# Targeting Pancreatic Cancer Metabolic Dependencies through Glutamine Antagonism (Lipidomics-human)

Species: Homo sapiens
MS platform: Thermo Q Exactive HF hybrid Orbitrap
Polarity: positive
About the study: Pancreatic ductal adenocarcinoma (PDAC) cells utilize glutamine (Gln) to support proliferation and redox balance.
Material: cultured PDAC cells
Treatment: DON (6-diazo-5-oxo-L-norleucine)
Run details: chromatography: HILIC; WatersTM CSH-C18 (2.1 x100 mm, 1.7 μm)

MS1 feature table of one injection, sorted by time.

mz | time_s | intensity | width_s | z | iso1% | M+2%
218.0659 | 531 | 5.8e4 | 12 | - | - | -
97.0289 | 531 | 4.6e4 | 15 | - | - | -
356.0921 | 531 | 4.6e4 | 16 | - | - | -
133.0496 | 531 | 4.2e4 | 13 | - | - | -
117.0663 | 531 | 4.0e4 | 12 | - | - | -
359.6092 | 531 | 3.8e4 | 14 | - | - | -
258.0540 | 531 | 3.0e4 | 13 | - | - | -
280.0598 | 531 | 2.6e4 | 12 | - | - | -
144.9512 | 531 | 2.4e4 | 25 | - | - | -
236.0894 | 531 | 2.4e4 | 16 | - | - | -
72.0927 | 533 | 1.9e5 | 6 | - | - | -
258.0719 | 533 | 1.9e5 | 21 | - | - | -
121.5119 | 533 | 1.2e5 | 10 | - | - | -
77.7417 | 533 | 9.6e4 | 12 | - | - | -
121.4893 | 533 | 8.0e4 | 16 | - | - | -
124.1248 | 533 | 5.4e4 | 17 | - | - | -
412.0995 | 533 | 4.4e4 | 14 | - | - | -
145.0609 | 533 | 3.8e4 | 16 | - | - | -
288.2024 | 533 | 3.6e4 | 25 | - | - | -
165.1137 | 533 | 3.4e4 | 50 | - | - | -
115.0393 | 533 | 3.4e4 | 15 | - | - | -
182.0237 | 533 | 2.9e4 | 33 | - | - | -
77.7604 | 533 | 2.4e4 | 21 | - | - | -
72.0923 | 534 | 1.9e5 | 9 | - | - | -
543.1568 | 534 | 7.6e4 | 35 | - | - | -
77.7765 | 534 | 5.2e4 | 12 | - | - | -
159.1129 | 534 | 4.8e4 | 15 | - | - | -
258.0022 | 534 | 3.4e4 | 20 | - | - | -
77.1040 | 534 | 3.3e4 | 15 | - | - | -
286.1145 | 534 | 3.2e4 | 24 | - | - | -
260.1964 | 534 | 2.6e4 | 17 | - | - | -
418.1167 | 534 | 2.3e4 | 15 | - | - | -
119.0835 | 535 | 9.9e4 | 6 | - | - | -
396.1343 | 535 | 7.2e4 | 14 | - | - | -
256.0972 | 535 | 4.3e4 | 12 | - | - | -
275.0525 | 535 | 4.0e4 | 21 | - | - | -
235.0286 | 535 | 4.0e4 | 17 | - | - | -
121.5052 | 535 | 3.7e4 | 13 | - | - | -
439.0246 | 535 | 3.4e4 | 17 | - | - | -
258.0041 | 535 | 3.0e4 | 21 | - | - | -
105.0744 | 535 | 3.0e4 | 50 | - | - | -
335.0512 | 535 | 2.9e4 | 18 | - | - | -
121.4952 | 535 | 2.5e4 | 5 | - | - | -
529.1782 | 535 | 2.4e4 | 6 | - | - | -
77.7638 | 536 | 8.7e4 | 10 | - | - | -
121.4443 | 536 | 6.0e4 | 18 | - | - | -
272.9677 | 536 | 4.5e4 | 20 | - | - | -
242.5668 | 536 | 3.7e4 | 18 | - | - | -
356.2175 | 536 | 3.5e4 | 14 | - | - | -
181.1700 | 536 | 3.3e4 | 41 | - | - | -
77.7535 | 536 | 2.6e4 | 10 | - | - | -
77.7581 | 536 | 2.3e4 | 47 | - | - | -
238.0860 | 538 | 1.7e5 | 17 | - | - | -
390.1176 | 538 | 1.2e5 | 14 | 1 | 26 | -
77.7633 | 538 | 1.2e5 | 5 | - | - | -
212.0389 | 538 | 1.2e5 | 14 | - | - | -
77.7408 | 538 | 1.1e5 | 12 | - | - | -
121.5093 | 538 | 8.8e4 | 4 | - | - | -
76.0887 | 538 | 7.5e4 | 14 | - | - | -
77.7293 | 538 | 7.1e4 | 8 | - | - | -
96.0813 | 538 | 6.6e4 | 15 | - | - | -
79.0424 | 538 | 6.0e4 | 34 | - | - | -
83.0610 | 538 | 5.8e4 | 5 | - | - | -
209.1388 | 538 | 3.7e4 | 21 | - | - | -
213.0947 | 538 | 3.1e4 | 10 | - | - | -
118.3680 | 538 | 3.0e4 | 14 | - | - | -
77.7184 | 538 | 2.8e4 | 30 | - | - | -
117.8062 | 538 | 2.7e4 | 14 | - | - | -
126.1045 | 538 | 2.7e4 | 5 | - | - | -
274.0448 | 538 | 2.3e4 | 22 | - | - | -
77.7692 | 538 | 2.3e4 | 8 | - | - | -
122.0967 | 538 | 2.3e4 | 28 | - | - | -
166.0725 | 539 | 7.5e4 | 18 | - | - | -
390.1900 | 539 | 5.7e4 | 9 | - | - | -
319.0604 | 539 | 3.6e4 | 10 | - | - | -
203.1716 | 539 | 2.9e4 | 25 | - | - | -
310.1757 | 539 | 2.3e4 | 18 | - | - | -
321.0567 | 539 | 2.3e4 | 13 | - | - | -
123.0970 | 540 | 1.7e5 | 14 | - | - | -
314.1382 | 540 | 1.3e5 | 12 | - | - | -
119.0835 | 540 | 1.2e5 | 10 | - | - | -
77.7643 | 540 | 9.9e4 | 17 | - | - | -
196.0638 | 540 | 3.9e4 | 12 | - | - | -
119.1132 | 540 | 3.6e4 | 17 | - | - | -
434.1540 | 540 | 3.1e4 | 8 | - | - | -
215.0944 | 540 | 2.8e4 | 37 | - | - | -
264.0494 | 540 | 2.6e4 | 19 | - | - | -
301.1108 | 540 | 2.5e4 | 8 | - | - | -
273.1112 | 540 | 2.4e4 | 9 | - | - | -
168.0644 | 540 | 2.3e4 | 8 | - | - | -
162.0502 | 542 | 1.9e5 | 10 | - | - | -
77.7746 | 542 | 7.0e4 | 9 | - | - | -
77.7296 | 542 | 6.5e4 | 8 | - | - | -
336.1199 | 542 | 5.8e4 | 13 | - | - | -
237.0519 | 542 | 5.4e4 | 19 | - | - | -
117.7823 | 542 | 4.0e4 | 13 | - | - | -
118.3921 | 542 | 3.5e4 | 12 | - | - | -
412.1721 | 542 | 3.0e4 | 5 | - | - | -
140.0683 | 542 | 2.8e4 | 9 | - | - | -
173.0557 | 542 | 2.5e4 | 8 | - | - | -
